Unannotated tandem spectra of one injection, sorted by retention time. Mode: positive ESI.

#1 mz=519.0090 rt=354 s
320.883:14 337.217:15 341.940:16 435.018:15 451.527:14 472.309:16 474.818:20 480.491:18 498.485:22 499.009:21 507.495:100 507.661:13 516.496:22 517.333:77

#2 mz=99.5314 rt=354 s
78.954:11 79.017:15 87.004:19 88.024:100 97.029:87

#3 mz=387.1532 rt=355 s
141.094:45 194.055:43 260.143:45 296.308:40 305.184:48 310.928:41 324.199:65 334.857:68 351.864:40 355.891:42 368.871:67 369.019:40 369.148:72 387.152:100

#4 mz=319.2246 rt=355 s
128.025:15 172.965:13 185.057:14 223.933:26 236.910:16 241.940:13 269.920:17 273.014:17 299.895:15 301.211:25 306.902:19 317.183:15 317.205:24 319.223:100

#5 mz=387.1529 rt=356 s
256.879:43 267.130:41 279.887:45 284.890:57 310.913:77 314.848:41 332.083:39 350.869:55 356.874:86 358.358:43 368.875:88 378.011:66 379.125:40 387.154:100

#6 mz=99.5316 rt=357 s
79.020:21 87.004:19 88.023:100 97.031:39

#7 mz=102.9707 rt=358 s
84.959:100 99.533:28

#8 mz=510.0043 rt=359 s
133.103:24 177.116:21 181.015:29 233.077:23 321.941:24 339.968:33 370.881:27 396.986:24 413.009:22 434.261:25 498.497:79 507.494:100 507.610:27 508.004:29

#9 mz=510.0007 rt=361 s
145.073:19 177.119:17 246.088:24 251.078:21 259.080:19 297.928:19 320.829:17 361.198:18 374.806:20 381.199:18 498.498:51 501.292:24 507.497:100 507.994:30

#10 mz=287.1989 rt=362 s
97.099:22 106.083:21 123.119:19 218.935:22 230.931:10 239.068:23 242.148:16 244.040:14 251.932:28 254.218:19 263.899:24 269.917:14 272.888:13 287.195:100

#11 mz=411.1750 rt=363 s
233.072:19 239.936:20 243.165:31 259.157:19 287.188:23 302.819:19 305.203:18 313.203:25 331.216:100 332.225:23 373.186:17 393.157:47 407.172:21 411.175:96

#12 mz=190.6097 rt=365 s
84.964:32 85.064:20 95.080:27 121.100:26 131.001:17 131.019:18 131.060:16 149.012:100 149.131:17 167.027:74 179.099:95 185.029:19 187.078:20 188.109:29

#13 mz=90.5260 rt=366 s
84.314:17 87.985:15 88.022:100 88.524:27

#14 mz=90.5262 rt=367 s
88.023:100 90.523:11

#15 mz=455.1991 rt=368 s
139.032:22 261.172:26 283.889:19 291.905:25 305.193:21 321.185:21 344.923:19 375.237:36 385.153:20 403.786:23 437.189:100 439.186:27 445.977:16 446.484:18

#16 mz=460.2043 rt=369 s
222.976:18 234.861:17 365.146:17 388.732:15 401.167:22 419.179:91 419.432:15 420.186:24 437.189:100 438.650:15 442.195:64 443.194:20 458.169:29 460.211:44

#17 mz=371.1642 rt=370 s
190.953:20 270.907:9 296.296:9 296.837:6 305.029:6 308.222:6 311.319:8 333.134:6 337.205:11 346.047:7 351.177:11 369.164:22 369.381:12 371.165:100

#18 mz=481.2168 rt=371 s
207.053:9 223.120:4 225.150:5 243.165:8 257.123:4 287.184:7 288.196:8 349.223:9 375.243:23 401.252:9 419.234:5 419.270:22 437.209:4 481.213:100

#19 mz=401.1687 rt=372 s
265.890:57 277.006:97 285.261:53 289.050:85 320.192:52 338.403:54 358.891:50 376.010:44 381.829:65 383.149:100 385.186:44 392.163:44 399.270:77 401.165:86

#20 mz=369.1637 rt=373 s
136.922:28 172.944:10 190.953:32 202.944:10 208.965:22 217.110:15 266.846:13 296.296:28 312.010:11 314.849:13 340.239:10 345.211:13 355.024:14 369.161:100

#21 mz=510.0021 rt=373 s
91.075:26 224.193:26 227.201:25 241.214:25 310.278:25 429.323:52 430.320:64 451.961:32 453.232:33 457.846:28 498.493:100 499.211:25 502.596:31 507.503:78

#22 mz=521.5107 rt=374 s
205.153:17 247.932:15 329.972:15 363.809:15 370.208:14 406.843:15 445.279:23 456.268:19 498.487:24 507.500:100 507.996:19 508.495:16 519.316:35 519.819:22

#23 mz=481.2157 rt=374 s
161.128:18 193.039:18 220.937:20 225.155:20 241.150:22 243.159:31 309.274:20 331.217:30 375.232:42 379.860:17 389.187:20 401.255:38 415.287:18 481.218:100

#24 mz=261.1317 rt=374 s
127.146:2 185.933:2 204.100:4 218.143:9 222.946:12 223.096:2 227.990:9 231.925:4 261.131:100

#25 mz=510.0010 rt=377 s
161.063:9 164.921:11 177.122:8 227.203:53 228.201:8 249.114:9 279.141:12 290.898:12 300.891:8 429.318:100 430.316:12 491.135:8 498.491:32 507.502:39

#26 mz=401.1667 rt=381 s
162.127:25 173.095:23 214.133:24 233.184:23 255.067:23 297.174:68 298.180:46 315.184:42 342.883:23 353.210:48 369.010:23 397.097:24 399.271:100 401.163:67

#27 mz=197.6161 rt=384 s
93.072:15 95.085:53 109.099:23 131.002:46 136.120:27 149.012:45 163.160:5 165.090:24 167.021:100 180.000:20 184.966:49 186.107:73 187.187:7 195.115:58

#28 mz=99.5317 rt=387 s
79.018:65 88.022:99 90.020:22 96.012:17 97.028:100

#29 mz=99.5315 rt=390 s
79.016:100 79.096:11 82.015:20 88.022:74 88.050:18 88.114:5 90.985:10 91.091:5 97.032:21

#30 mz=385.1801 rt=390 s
149.011:6 159.086:6 268.174:6 285.174:10 303.180:21 303.244:5 321.194:13 325.234:6 327.201:5 345.200:5 354.029:7 357.794:6 362.246:6 385.179:100

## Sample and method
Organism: Homo sapiens
MS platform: maXis
Run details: clinical group: healthy; material: facial skin swab; extract: ethanol-water 1:1; method: C18 reverse phase, ESI positive, maXis
Data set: Shiseido skin samples
Keywords: skin, beauty products
Accession: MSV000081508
